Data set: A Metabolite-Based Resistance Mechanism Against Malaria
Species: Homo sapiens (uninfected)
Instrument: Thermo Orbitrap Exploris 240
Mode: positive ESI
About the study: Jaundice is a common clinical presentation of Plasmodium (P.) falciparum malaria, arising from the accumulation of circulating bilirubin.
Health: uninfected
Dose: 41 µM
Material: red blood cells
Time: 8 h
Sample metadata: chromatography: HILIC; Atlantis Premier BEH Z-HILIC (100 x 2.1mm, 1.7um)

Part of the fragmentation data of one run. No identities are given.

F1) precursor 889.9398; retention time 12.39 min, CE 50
110.0712;999 120.0803;205 129.1022;310 176.1132;128

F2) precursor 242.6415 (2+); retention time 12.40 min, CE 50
58.0650;667 67.0542;191 74.0235;140 84.0806;999 88.0392;719 128.1068;140 134.0446;282 153.6123;258 185.1281;272 240.1704;554 242.6418;397 306.2171;364 351.2383;190 369.2497;195

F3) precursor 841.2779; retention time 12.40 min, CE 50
510.2628;999 749.4237;956

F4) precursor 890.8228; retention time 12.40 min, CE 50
767.4425;999

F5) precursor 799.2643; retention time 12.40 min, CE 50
84.0807;999 86.0961;470 94.1137;346 110.0716;824 120.0814;536 129.1025;551 208.2630;367 642.2099;441

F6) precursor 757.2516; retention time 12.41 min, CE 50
411.8757;830 416.9111;892 422.2534;795 464.3748;774 467.1866;792 468.5808;785 483.0994;880 532.2296;774 542.6181;794 544.5967;816 565.8915;979 567.0364;829 577.4320;999 687.2191;810

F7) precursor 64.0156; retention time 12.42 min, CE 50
40.5534;979 45.8056;929 49.6016;999 53.8987;976

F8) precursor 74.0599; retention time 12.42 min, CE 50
46.0650;999 74.0600;48

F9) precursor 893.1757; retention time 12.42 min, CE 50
144.0261;999 263.7158;798 329.8716;921 553.3688;739

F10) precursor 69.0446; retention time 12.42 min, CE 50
42.5896;123 42.5921;123 55.3502;144 69.0445;999

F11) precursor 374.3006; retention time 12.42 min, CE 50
57.3109;876 63.2910;990 82.1022;895 154.7747;874 173.3533;999 214.7501;887

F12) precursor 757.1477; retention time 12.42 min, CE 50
100.5279;999 106.3314;866 147.3560;853

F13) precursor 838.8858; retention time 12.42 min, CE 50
170.0184;960 672.1732;999

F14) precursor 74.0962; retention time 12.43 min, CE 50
46.0651;104 74.0964;999

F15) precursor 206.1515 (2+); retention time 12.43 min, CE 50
53.7048;176 53.8136;176 58.0651;365 60.0810;199 71.8745;185 84.0807;492 152.6112;168 184.1583;180 206.1522;999 241.1525;183

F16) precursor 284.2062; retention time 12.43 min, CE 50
62.7933;956 84.0739;999 188.7173;933

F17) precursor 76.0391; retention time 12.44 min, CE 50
61.4713;903 76.0389;999

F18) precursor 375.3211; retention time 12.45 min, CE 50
66.4871;999 79.7384;864 110.2370;858

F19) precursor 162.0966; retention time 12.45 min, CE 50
44.8969;169 58.5219;203 69.7099;167 115.0880;999 122.1481;175 133.0099;214

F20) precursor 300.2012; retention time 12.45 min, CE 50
54.5112;906 212.9109;999

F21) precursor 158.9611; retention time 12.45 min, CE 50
43.1342;707 70.5844;571 72.0806;886 78.4732;563 92.7640;588 131.1182;999

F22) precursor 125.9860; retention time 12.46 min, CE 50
55.9627;221 68.6552;244 108.0445;999 113.7163;241

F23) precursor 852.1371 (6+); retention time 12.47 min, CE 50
357.0519;833 671.5068;777 2483.3645;999 3158.9609;932

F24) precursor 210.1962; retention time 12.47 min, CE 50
51.0065;760 52.3452;746 86.6600;822 90.7153;999 94.5178;880 114.1279;833 139.1240;878 163.6128;884 204.5997;789 208.6537;888

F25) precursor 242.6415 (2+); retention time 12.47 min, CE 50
58.0650;622 67.0543;205 74.0236;161 84.0807;999 88.0392;667 134.0446;231 153.6125;280 185.1277;310 195.1486;149 240.1705;603 242.6416;311 306.2177;362 351.2376;210 369.2493;186

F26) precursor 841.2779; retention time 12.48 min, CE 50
443.5417;842 448.9661;999 514.9509;974 677.1389;871

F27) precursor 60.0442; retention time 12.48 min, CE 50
42.0338;17 43.0178;390 60.0443;999

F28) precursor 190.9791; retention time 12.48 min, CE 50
45.5760;829 66.2248;843 78.7117;859 114.1150;945 165.1594;999

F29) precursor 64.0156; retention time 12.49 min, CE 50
41.1026;674 41.6792;846 42.0630;715 43.0205;756 44.7154;759 45.8625;746 50.8548;999 50.9636;703 52.8127;704 53.4600;679 55.0778;728 56.1694;671 58.7549;679 61.0181;675

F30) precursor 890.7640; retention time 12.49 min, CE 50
544.2738;999

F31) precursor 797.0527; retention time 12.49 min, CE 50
461.0757;999

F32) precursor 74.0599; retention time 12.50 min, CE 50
46.0651;999 74.0603;78

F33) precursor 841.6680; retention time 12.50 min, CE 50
458.3080;999

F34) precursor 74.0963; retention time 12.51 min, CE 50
46.0650;109 74.0964;999

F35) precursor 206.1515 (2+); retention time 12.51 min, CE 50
50.2546;154 58.0650;311 84.0809;419 84.8406;135 186.5513;159 206.1525;999 232.7233;145

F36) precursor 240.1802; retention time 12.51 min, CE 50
64.4529;999 72.9213;848 80.0802;894 88.9438;927

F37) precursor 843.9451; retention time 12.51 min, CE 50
110.0716;999 129.1030;414 322.1313;247 323.2725;282 339.2916;285 359.3443;392

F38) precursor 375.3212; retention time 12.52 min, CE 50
51.9892;952 115.8681;985 117.0154;999 193.7701;995

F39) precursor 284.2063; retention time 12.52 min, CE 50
54.8767;824 59.4580;857 60.2022;838 60.8673;999 76.9692;809 94.5450;812 96.6474;915 260.7558;758

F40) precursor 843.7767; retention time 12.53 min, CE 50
110.0715;999 129.1020;489 180.0072;322 194.9167;386 439.7917;371 694.5847;367

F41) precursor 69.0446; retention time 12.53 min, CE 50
53.9859;133 54.5176;131 60.4950;110 64.8165;125 66.6981;118 69.0446;999

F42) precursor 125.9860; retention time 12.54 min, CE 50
43.9684;334 84.9600;442 108.0445;999

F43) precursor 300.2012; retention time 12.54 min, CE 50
53.2803;799 89.0598;999 94.6080;935 100.4038;659 107.7826;661 203.5664;757 204.9026;702

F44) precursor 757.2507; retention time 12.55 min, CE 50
84.0809;704 110.0714;999 120.0812;570 163.0736;432

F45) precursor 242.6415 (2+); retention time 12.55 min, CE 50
58.0651;698 67.0543;261 84.0806;999 88.0390;709 98.0788;145 134.0444;242 185.1292;179 195.1494;250 197.6438;160 240.1712;461 242.6417;292 306.2180;292 351.2397;204 436.9610;157

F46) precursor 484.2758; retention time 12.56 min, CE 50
58.0651;481 62.6561;246 63.6580;265 78.8412;298 83.2884;244 84.0808;657 146.5567;246 148.4528;219 484.2772;999

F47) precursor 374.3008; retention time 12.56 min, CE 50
56.9009;887 60.4149;770 76.2903;800 82.4904;806 97.3958;877 102.7592;710 106.8344;999

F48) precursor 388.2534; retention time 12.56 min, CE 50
60.0782;915 63.9049;796 87.0762;938 189.0188;983 197.8421;999

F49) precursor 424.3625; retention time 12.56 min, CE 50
52.5806;958 56.9877;884 216.0622;868 259.8615;999

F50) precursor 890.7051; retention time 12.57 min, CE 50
538.3896;966 563.5272;999 678.3064;792

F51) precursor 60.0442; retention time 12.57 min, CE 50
42.0336;20 43.0178;374 53.5988;11 60.0443;999

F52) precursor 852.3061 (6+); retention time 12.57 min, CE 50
667.0830;638 1599.3799;759 4541.0469;999

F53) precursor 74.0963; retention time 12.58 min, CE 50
46.0651;111 74.0964;999

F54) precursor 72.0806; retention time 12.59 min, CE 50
55.0541;393 72.0807;999

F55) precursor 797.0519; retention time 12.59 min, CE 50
2361.6423;985 2960.2764;999

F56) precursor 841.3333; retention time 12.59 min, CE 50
596.5542;793 761.8461;953 835.4473;999

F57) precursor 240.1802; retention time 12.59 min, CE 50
146.1311;999 151.0716;993 174.9336;991 235.8924;879

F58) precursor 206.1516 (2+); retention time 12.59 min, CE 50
58.0652;360 63.4228;175 84.0807;217 98.4531;162 190.6540;206 206.1517;999 241.1557;251 317.8296;179 349.9550;160 353.0580;181 374.7048;168

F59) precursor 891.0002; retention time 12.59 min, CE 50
407.4365;943 642.8425;949 765.5865;999

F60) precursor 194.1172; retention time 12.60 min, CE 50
58.0651;283 107.0494;311 135.0440;999 179.1828;98 194.1173;691

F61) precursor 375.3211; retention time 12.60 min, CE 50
51.7258;811 53.6657;750 60.7092;788 62.1405;999 246.2988;756

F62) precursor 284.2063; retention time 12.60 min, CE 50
77.8811;999 84.9797;926 144.1762;997 269.6989;959

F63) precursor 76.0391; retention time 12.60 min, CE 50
58.9952;641 76.0395;999

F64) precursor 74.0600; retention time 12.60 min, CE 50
46.0650;999 74.0600;47

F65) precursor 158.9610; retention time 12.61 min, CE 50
72.0813;744 88.0433;746 114.9416;678 131.1180;999

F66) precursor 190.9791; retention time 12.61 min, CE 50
62.6775;829 81.3810;772 94.1579;999 188.0561;873

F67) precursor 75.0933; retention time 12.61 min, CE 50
46.0650;999 47.0684;803 52.4038;382 71.0629;349

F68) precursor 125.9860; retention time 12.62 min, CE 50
60.0033;337 63.0832;351 84.9602;650 108.0447;999

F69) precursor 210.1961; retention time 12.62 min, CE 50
48.1722;807 57.7700;874 71.8734;999 86.3849;914 94.2838;766 115.5426;950

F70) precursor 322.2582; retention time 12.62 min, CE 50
69.9488;798 143.0617;999 236.2794;831 236.8904;789

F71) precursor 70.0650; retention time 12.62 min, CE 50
65.9462;173 70.0651;999

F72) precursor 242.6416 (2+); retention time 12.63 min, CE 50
150.1741;889 228.4216;999 404.3634;923

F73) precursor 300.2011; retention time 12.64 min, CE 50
55.1969;798 59.5540;974 94.4668;858 139.3117;999 212.6887;911 264.6609;788

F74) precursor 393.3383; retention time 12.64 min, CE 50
51.0510;199 61.9829;222 322.2544;999 354.1415;218

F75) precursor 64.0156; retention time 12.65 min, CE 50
40.4200;999

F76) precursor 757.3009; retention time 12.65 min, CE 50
84.0807;808 110.0711;999 242.7061;493 258.3010;492

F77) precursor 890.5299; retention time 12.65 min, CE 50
928.7112;936 1381.3933;999

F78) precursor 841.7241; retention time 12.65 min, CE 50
486.0991;999

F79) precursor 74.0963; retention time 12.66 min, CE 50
46.0651;106 74.0964;999

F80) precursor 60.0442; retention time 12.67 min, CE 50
42.0338;26 43.0178;330 60.0443;999

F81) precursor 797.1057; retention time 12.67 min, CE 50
681.6547;999

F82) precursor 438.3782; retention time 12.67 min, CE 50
60.9232;803 67.5141;869 71.1292;999 71.8868;816 196.8292;920

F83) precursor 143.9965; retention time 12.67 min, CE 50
69.9766;362 72.0810;999 98.0605;546

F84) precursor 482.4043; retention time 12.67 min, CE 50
77.9833;997 88.0801;999 190.8597;958 372.7274;847

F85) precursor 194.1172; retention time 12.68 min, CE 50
58.0651;322 107.0494;292 135.0437;999 194.1177;711

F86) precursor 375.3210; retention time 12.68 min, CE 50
231.0984;963 336.6258;999 349.6722;828

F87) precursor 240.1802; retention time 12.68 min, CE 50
121.7148;921 144.9218;948 174.5764;999

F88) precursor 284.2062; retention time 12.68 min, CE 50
63.9840;873 64.9729;892 74.9570;952 94.8686;901 110.8602;939 154.0842;825 160.0539;909 165.1822;838 199.2399;926 219.9888;964 230.1736;999 235.9787;941 238.7385;852 258.9391;916

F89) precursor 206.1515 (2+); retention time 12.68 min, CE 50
50.6924;190 53.9248;195 58.0650;179 67.3942;173 67.4572;167 80.5706;211 92.3268;181 152.9086;173 173.9026;179 195.2557;200 206.1524;999 275.2742;221

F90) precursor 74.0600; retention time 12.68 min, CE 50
46.0651;999 74.0602;70

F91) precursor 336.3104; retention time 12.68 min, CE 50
67.6866;610 79.1238;502 80.4802;492 103.8277;507 173.2683;531 179.2383;512 228.4205;999 297.4474;519
